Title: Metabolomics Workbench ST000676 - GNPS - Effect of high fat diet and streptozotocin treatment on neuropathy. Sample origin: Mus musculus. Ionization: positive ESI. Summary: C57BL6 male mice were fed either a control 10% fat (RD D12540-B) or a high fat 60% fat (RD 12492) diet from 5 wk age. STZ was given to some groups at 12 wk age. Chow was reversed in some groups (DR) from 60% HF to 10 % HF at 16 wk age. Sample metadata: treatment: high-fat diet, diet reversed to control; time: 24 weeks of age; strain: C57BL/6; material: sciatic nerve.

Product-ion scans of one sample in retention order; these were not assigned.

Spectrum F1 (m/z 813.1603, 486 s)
strong (>30%): 632.633 650.643 651.647
medium (5-30%): 184.073 284.294 633.636 794.673
weak (<5%): 614.618

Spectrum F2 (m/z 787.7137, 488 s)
strong (>30%): 184.073 607.619 625.630
medium (5-30%): 606.618 624.624 769.657

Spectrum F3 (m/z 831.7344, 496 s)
strong (>30%): 813.689
medium (5-30%): 265.272 631.620 632.623 633.627 649.629 650.635 651.638 669.653 811.677
weak (<5%): 264.269

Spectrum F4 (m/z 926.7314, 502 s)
strong (>30%): 868.676 926.732
medium (5-30%): 184.074 866.621

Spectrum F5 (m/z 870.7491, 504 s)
strong (>30%): 794.683 870.742
medium (5-30%): 632.631 812.694
weak (<5%): 59.064 184.072 264.268 614.619 650.639 867.959

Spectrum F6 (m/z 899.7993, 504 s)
strong (>30%): 794.682 899.794
medium (5-30%): 632.629 812.694 841.712
weak (<5%): 88.113 264.267 614.622 650.639

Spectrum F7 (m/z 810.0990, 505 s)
strong (>30%): 264.270 390.275 419.346 421.368 630.618 669.617 792.668 792.704
medium (5-30%): 184.072 392.300 618.618 648.650 750.579 791.671

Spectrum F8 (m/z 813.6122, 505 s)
strong (>30%): 633.634 795.685
medium (5-30%): 184.073 264.268 265.272 614.622 615.624 632.631 651.645
weak (<5%): 617.640 794.683

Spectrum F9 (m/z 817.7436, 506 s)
strong (>30%): 184.073 185.076
medium (5-30%): 186.078 799.694 815.094
weak (<5%): 125.000

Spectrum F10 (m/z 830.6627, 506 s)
strong (>30%): 650.641 668.652 830.671
medium (5-30%): 184.073
weak (<5%): 632.629 812.690

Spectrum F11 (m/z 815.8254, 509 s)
strong (>30%): 184.072 653.661 797.688
medium (5-30%): 125.000 184.961 634.644 635.650 652.658 813.097
weak (<5%): 184.855

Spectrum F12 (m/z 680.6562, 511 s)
strong (>30%): 381.300 383.315 407.316 409.330 575.502
medium (5-30%): 607.391 662.642 663.451
weak (<5%): 263.236 495.265 551.326

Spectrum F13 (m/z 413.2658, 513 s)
strong (>30%): 413.266
medium (5-30%): 324.322 325.329 396.398
weak (<5%): 72.084 189.019 301.131 301.143 324.344 342.338 396.411 396.421

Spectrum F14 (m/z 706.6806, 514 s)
strong (>30%): 407.314 409.330 435.345 573.484 601.517
medium (5-30%): 184.072 263.233 689.564
weak (<5%): 245.226

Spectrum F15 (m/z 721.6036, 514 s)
strong (>30%): 721.606
medium (5-30%): 59.063 580.535 606.546 606.572
weak (<5%): 184.076 283.274 341.298 606.514 606.591

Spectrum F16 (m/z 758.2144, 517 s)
strong (>30%): 758.218
medium (5-30%): 184.074 281.051 341.017 429.094 503.114
weak (<5%): 221.087 339.287 355.070 367.327 415.038 420.322 503.089 617.583

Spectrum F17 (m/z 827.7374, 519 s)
strong (>30%): 647.650 809.703
medium (5-30%): 264.268 265.272 629.639 646.647 665.660

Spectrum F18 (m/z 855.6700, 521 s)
strong (>30%): 844.677 855.676
medium (5-30%): 184.073 714.646 807.588
weak (<5%): 683.594 796.596 838.710

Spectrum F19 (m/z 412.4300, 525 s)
strong (>30%): 324.326 412.424
medium (5-30%): 395.401
weak (<5%): 338.340 341.353

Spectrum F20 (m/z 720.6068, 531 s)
strong (>30%): 720.601
medium (5-30%): 421.329 423.344 601.517 605.548
weak (<5%): 184.072 282.276 283.281 310.309 313.272 339.286 340.295 579.529 703.587

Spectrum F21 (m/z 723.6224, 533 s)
strong (>30%): 723.623
medium (5-30%): 59.063 663.458
weak (<5%): 495.258 551.320 607.381 608.560 625.515 705.713 706.499 706.658 721.326

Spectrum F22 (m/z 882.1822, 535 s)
strong (>30%): 698.611 740.661 822.604 870.693 871.696 882.177
medium (5-30%): 146.981 184.074 676.625 699.598 823.562 833.582 834.603 845.668

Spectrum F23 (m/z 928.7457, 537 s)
strong (>30%): 870.692
medium (5-30%): 184.073 868.608 928.746

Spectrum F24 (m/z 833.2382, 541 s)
strong (>30%): 691.650 833.239
medium (5-30%): 184.072 689.642 690.650 692.658
weak (<5%): 355.070

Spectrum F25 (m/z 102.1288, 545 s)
strong (>30%): 60.047 102.128
medium (5-30%): 58.068 60.083

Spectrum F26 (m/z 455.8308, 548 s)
strong (>30%): 321.209 455.830
medium (5-30%): 407.314

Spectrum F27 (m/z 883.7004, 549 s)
strong (>30%): 872.707
medium (5-30%): 184.072 711.623 835.612 873.709 883.692

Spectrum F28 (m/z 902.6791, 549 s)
strong (>30%): 844.670
medium (5-30%): 184.073 717.671 867.738 894.682
weak (<5%): 835.622

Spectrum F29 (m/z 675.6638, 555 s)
strong (>30%): 640.626
medium (5-30%): 360.352 675.664
weak (<5%): 658.638

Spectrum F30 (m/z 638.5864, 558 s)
strong (>30%): 269.304 400.357 620.597 620.657 621.304
medium (5-30%): 268.302 270.306 287.324 369.388 509.192 603.514 603.538 621.330 621.622

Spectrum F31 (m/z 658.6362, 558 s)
strong (>30%): 640.627
medium (5-30%): 360.350 658.642

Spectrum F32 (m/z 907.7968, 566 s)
strong (>30%): 907.795
medium (5-30%): 894.695
weak (<5%): 59.063 575.509 576.496 603.544 604.529 607.506 608.497 636.529 872.760 872.795 890.769 895.691

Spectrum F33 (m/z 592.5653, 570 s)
strong (>30%): 592.568
medium (5-30%): 252.269 264.270 574.557
weak (<5%): 197.083 198.079 282.286 556.549 562.552 575.357 575.393

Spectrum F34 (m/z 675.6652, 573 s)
strong (>30%): 640.626
medium (5-30%): 360.350

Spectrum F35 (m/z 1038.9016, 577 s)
strong (>30%): 427.305 612.591 1020.871
medium (5-30%): 391.284 401.289 409.292 429.318 577.517 594.581 595.525 620.594 638.606 640.619 1021.878

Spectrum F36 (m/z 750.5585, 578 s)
strong (>30%): 750.550
medium (5-30%): 339.289 451.411 715.657
weak (<5%): 88.112 361.270 579.532 609.527 707.499 733.671

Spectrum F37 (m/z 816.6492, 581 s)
strong (>30%): 517.426 519.440 521.458 545.457 573.488 599.504 601.519 799.681
medium (5-30%): 184.074 543.441 547.473 571.473 575.504 781.671

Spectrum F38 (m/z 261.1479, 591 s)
strong (>30%): 98.977 141.006 159.045 159.995 220.063
medium (5-30%): 99.982 127.073 140.004 150.064 158.995 159.026 160.036 244.133

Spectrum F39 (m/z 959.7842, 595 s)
strong (>30%): 872.706 901.742 959.793
medium (5-30%): 184.071 899.666 900.744
weak (<5%): 844.677

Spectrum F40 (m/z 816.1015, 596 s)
strong (>30%): 184.073
medium (5-30%): 797.686

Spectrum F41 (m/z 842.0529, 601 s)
strong (>30%): 184.073
medium (5-30%): 547.471 573.487 575.487 782.605 823.743 839.022
weak (<5%): 535.464 561.485 599.492

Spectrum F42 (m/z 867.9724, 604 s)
strong (>30%): 88.114 184.072 523.466 523.489 611.867 623.496 684.605 808.589 850.749
medium (5-30%): 522.467 564.796 564.826 595.464 683.613

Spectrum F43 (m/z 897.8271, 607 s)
strong (>30%): 597.486 598.489 599.501 600.503 601.516 602.519 880.743
medium (5-30%): 574.489 575.501 576.504 624.504 626.521 862.733 894.905

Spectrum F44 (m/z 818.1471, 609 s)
strong (>30%): 184.074
medium (5-30%): 185.075 521.454 547.470 573.489 633.586 633.607 760.564 800.757
weak (<5%): 551.508 731.577 799.675

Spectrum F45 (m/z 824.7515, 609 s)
strong (>30%): 824.749
medium (5-30%): 524.465 525.475 549.480 550.486 551.490 552.498 553.502 577.506 578.517 579.517
weak (<5%): 523.464 526.482 548.471

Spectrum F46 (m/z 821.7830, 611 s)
strong (>30%): 523.472 524.475 547.472 548.475 550.491 575.502 576.506
medium (5-30%): 521.455 522.460 549.486 552.505 577.518 578.521 804.711

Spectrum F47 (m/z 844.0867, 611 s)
strong (>30%): 184.073
medium (5-30%): 185.074 547.478 548.470 573.479 573.496 577.517 599.503 659.585 659.612
weak (<5%): 549.493 571.460 575.492 576.492

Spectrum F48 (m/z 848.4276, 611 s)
strong (>30%): 548.474 549.484 550.490 551.493 573.488 574.491 575.497 576.506 577.509 602.521
medium (5-30%): 547.471 603.525 830.731 831.732

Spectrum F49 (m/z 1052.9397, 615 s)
strong (>30%): 652.655 1052.933
medium (5-30%): 624.624 634.643 1034.918
weak (<5%): 184.073 383.279 401.285 606.617 795.686 796.692 796.719

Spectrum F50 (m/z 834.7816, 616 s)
strong (>30%): 535.470 537.487 549.487 561.486 563.502 575.503
medium (5-30%): 547.470 577.516 589.518 817.726

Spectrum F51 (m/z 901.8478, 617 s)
strong (>30%): 600.506 601.510 602.516 603.524 604.529 884.768
medium (5-30%): 184.073 599.502 605.540 606.543 866.757 883.764 898.908
weak (<5%): 628.531

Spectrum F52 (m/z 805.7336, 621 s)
strong (>30%): 523.474 549.487 551.505 577.517
medium (5-30%): 690.641

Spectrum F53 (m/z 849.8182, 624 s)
strong (>30%): 549.487 550.489 551.501 552.504 575.501 576.505 577.516 578.519
medium (5-30%): 603.534 604.537 832.745
weak (<5%): 263.237 847.064

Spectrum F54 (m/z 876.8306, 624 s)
strong (>30%): 575.501 576.504 577.507 578.518 579.522 601.517 602.520 603.523 604.535 605.538 859.763
medium (5-30%): 263.237 841.755 873.993

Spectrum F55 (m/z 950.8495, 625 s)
strong (>30%): 603.533 651.533 933.789
medium (5-30%): 313.252 339.289 575.501 577.515 601.516 629.549 649.517 653.548 677.549 915.773
weak (<5%): 625.517

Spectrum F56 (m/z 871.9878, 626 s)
strong (>30%): 184.072
medium (5-30%): 185.077 573.484 574.497 575.493 600.512 601.510 686.621 687.620 854.723
weak (<5%): 576.498 601.530

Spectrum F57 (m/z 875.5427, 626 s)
strong (>30%): 575.500 576.503 577.514 578.518 601.515 602.519 604.534 858.758
medium (5-30%): 263.236 574.488 603.532 840.750 872.990
weak (<5%): 857.758

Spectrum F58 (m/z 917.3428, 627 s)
strong (>30%): 612.883 613.890 917.343
medium (5-30%): 611.877 614.893

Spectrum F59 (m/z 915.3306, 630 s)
strong (>30%): 610.871 611.879 915.331
medium (5-30%): 601.514 602.521 612.883 613.892 615.532 616.537 617.543 618.552
weak (<5%): 609.865 897.784 898.793

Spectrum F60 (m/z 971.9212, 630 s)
strong (>30%): 88.114
medium (5-30%): 89.116

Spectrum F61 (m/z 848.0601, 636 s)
strong (>30%): 184.074 549.484 550.484 574.478 575.512 576.499 577.513 662.620
medium (5-30%): 547.459 548.452 548.478 574.518 760.593 830.727

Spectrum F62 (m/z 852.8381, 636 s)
strong (>30%): 552.505 553.507 578.520 579.523
medium (5-30%): 551.499 577.517

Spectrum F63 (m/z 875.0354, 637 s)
strong (>30%): 575.502 577.517 601.519 689.644
medium (5-30%): 184.073 603.527 857.756

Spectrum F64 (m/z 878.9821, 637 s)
strong (>30%): 577.515 578.519 579.522 603.532 604.535 605.538
medium (5-30%): 576.505 580.534 581.536 606.551 607.552 861.780
weak (<5%): 265.252 876.008

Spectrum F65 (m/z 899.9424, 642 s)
strong (>30%): 599.500 600.503 601.515 602.522 882.760
medium (5-30%): 184.074 578.523 603.533 604.538
weak (<5%): 864.748

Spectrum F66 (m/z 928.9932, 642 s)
strong (>30%): 601.516 603.531 627.533 629.547 631.563 911.803
medium (5-30%): 263.237 339.289 599.503 605.547 655.565 893.794 925.866
weak (<5%): 265.253

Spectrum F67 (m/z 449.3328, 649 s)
strong (>30%): 59.062 449.335

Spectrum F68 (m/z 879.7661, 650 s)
strong (>30%): 577.516 578.520 579.531 580.534 605.547 606.551
medium (5-30%): 552.505 862.792 877.009

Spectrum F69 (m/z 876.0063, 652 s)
strong (>30%): 575.502 576.505 577.518 578.520 602.519 690.646
medium (5-30%): 184.073 601.517 603.530 604.532 858.761

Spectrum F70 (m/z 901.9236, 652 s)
strong (>30%): 601.518 602.521 603.532 604.535
medium (5-30%): 184.071 884.771

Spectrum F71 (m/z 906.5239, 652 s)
strong (>30%): 603.533 604.536 605.543 606.551 607.555
medium (5-30%): 578.521 608.566 609.570 632.568 633.570 889.813
weak (<5%): 577.514 579.523

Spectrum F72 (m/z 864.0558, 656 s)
strong (>30%): 563.538 564.542 589.553 590.558
medium (5-30%): 577.518 578.520 604.535 846.798

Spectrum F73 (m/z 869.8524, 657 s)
strong (>30%): 580.537 581.540 582.543
medium (5-30%): 579.533

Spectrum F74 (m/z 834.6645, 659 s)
strong (>30%): 834.672
medium (5-30%): 577.510
weak (<5%): 184.070 535.475 549.480 561.492 561.516 563.490 563.524 575.485 577.541 578.519 661.616 747.509

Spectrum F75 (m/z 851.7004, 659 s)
strong (>30%): 552.504 577.516 578.521
medium (5-30%): 551.499

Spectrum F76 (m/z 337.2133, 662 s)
strong (>30%): 59.063 337.213
weak (<5%): 279.098

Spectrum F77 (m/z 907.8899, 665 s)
strong (>30%): 605.550 606.553 607.566 608.568
medium (5-30%): 577.518 578.521 633.583 634.585

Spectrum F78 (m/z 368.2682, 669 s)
strong (>30%): 88.112 89.116 368.268
medium (5-30%): 90.120 199.964
weak (<5%): 323.303

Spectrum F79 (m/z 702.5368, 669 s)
strong (>30%): 661.583 702.542
medium (5-30%): 313.267 339.290 364.255 390.275 419.260
weak (<5%): 265.251 311.253 561.536

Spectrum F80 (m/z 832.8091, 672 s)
strong (>30%): 535.543 559.542 832.804
weak (<5%): 533.523 561.555 647.598 691.647

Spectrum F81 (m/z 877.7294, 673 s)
strong (>30%): 577.516 578.521 603.532 604.537
medium (5-30%): 576.505 860.775

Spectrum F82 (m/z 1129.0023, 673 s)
strong (>30%): 1129.005
medium (5-30%): 573.488 577.511 829.720 855.742
weak (<5%): 261.223 547.462 575.500 599.503 601.519 603.528 603.546 831.721 1111.974

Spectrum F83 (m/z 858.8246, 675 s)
strong (>30%): 561.559 858.813
medium (5-30%): 184.071 559.543 841.791
weak (<5%): 563.576 573.491 585.536 585.561 587.574 601.513 673.618 717.682

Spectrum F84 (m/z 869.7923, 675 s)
strong (>30%): 869.781
weak (<5%): 184.072 207.998 580.536 581.528 581.549 582.549 662.627 684.603 686.609 809.496 810.617 811.584

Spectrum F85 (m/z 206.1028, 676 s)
strong (>30%): 150.025
medium (5-30%): 104.992 116.052 119.027 128.952 149.020 149.031 164.128 164.943 164.956 164.970 169.967 188.109 189.130

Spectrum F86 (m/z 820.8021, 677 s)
strong (>30%): 521.453 523.473 547.476 547.543 549.484 549.559 575.507 820.811
medium (5-30%): 521.527 575.573 743.627 761.605 762.592 803.716

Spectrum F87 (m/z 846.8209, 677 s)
strong (>30%): 547.471 549.484 549.559 573.483 575.503 661.612
medium (5-30%): 184.073 547.541 573.558 575.578 601.518 788.615 829.728

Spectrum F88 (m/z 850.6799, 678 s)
strong (>30%): 551.501 577.518
medium (5-30%): 576.504

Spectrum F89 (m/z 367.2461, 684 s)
strong (>30%): 88.113 89.116

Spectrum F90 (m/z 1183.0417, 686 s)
strong (>30%): 1183.055
medium (5-30%): 601.517 603.535 883.772
weak (<5%): 599.493 599.517 605.553 629.551 881.760 885.788 909.779 1166.007 1166.063

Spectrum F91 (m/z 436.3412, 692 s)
strong (>30%): 149.023 377.125 391.281
medium (5-30%): 88.111 113.056 167.031 217.051 261.046 279.162 297.920 395.138 419.256 419.317 419.342
